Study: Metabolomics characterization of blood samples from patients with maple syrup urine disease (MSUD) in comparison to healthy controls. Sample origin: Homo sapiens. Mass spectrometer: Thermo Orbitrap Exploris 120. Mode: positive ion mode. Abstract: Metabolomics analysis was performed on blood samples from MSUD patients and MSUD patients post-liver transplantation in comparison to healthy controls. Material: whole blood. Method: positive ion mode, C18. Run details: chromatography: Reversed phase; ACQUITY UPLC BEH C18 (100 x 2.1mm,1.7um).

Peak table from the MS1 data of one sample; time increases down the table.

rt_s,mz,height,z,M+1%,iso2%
458,123.040,3.8e8,1,12,17
458,265.015,3.0e8,1,25,25
458,95.044,1.9e8,-,-,-
458,83.536,1.1e8,-,-,-
458,83.038,1.0e8,-,-,-
458,223.989,7.9e7,1,27,24
458,241.999,7.6e7,1,24,29
458,140.055,7.5e7,1,12,14
458,74.531,4.4e7,-,-,-
458,261.030,3.8e7,1,29,27
458,100.025,3.0e7,-,-,-
458,243.019,2.9e7,1,27,35
458,111.010,2.7e7,-,-,-
458,165.087,2.0e7,-,-,-
458,350.253,1.6e7,1,35,-
458,83.015,1.6e7,-,-,-
458,84.012,1.5e7,-,-,-
458,309.974,1.4e7,-,-,-
458,103.561,1.6e8,-,-,-
458,152.036,1.3e8,1,11,-
458,160.082,3.0e7,-,-,-
458,103.051,2.8e7,-,-,-
458,141.051,2.3e7,-,-,-
458,95.546,2.0e7,-,-,-
458,139.527,2.0e7,-,-,-
459,73.532,2.3e8,1,2,-
459,102.128,8.8e7,-,-,-
459,74.033,3.9e7,-,-,-
459,104.560,2.5e7,-,-,-
459,192.062,2.5e7,1,14,16
459,74.034,1.7e7,-,-,-
459,104.061,1.6e7,-,-,-
459,168.050,1.5e7,-,-,-
459,102.553,1.4e7,-,-,-
459,128.019,8.2e7,-,-,-
460,94.045,1.0e9,1,1,-
460,111.020,1.8e7,-,-,-
460,104.062,1.4e7,-,-,-
460,124.041,4.3e7,-,-,-
461,83.039,3.0e7,-,-,-
461,102.034,1.4e7,-,-,-
461,82.538,6.5e8,1,1,-
461,263.988,2.1e7,-,-,-
461,167.013,1.9e7,-,-,-
462,265.986,1.7e7,-,-,-
462,125.986,1.4e7,-,-,-
463,73.532,1.3e8,1,1,-
465,84.081,2.6e8,-,-,-
465,128.019,5.3e7,-,-,-
465,80.050,2.7e7,-,-,-
466,121.122,2.1e7,-,-,-
467,84.081,2.7e8,-,-,-
470,82.066,1.5e7,-,-,-
473,82.014,1.9e7,-,-,-
473,82.066,1.7e7,-,-,-
474,121.122,2.2e7,-,-,-
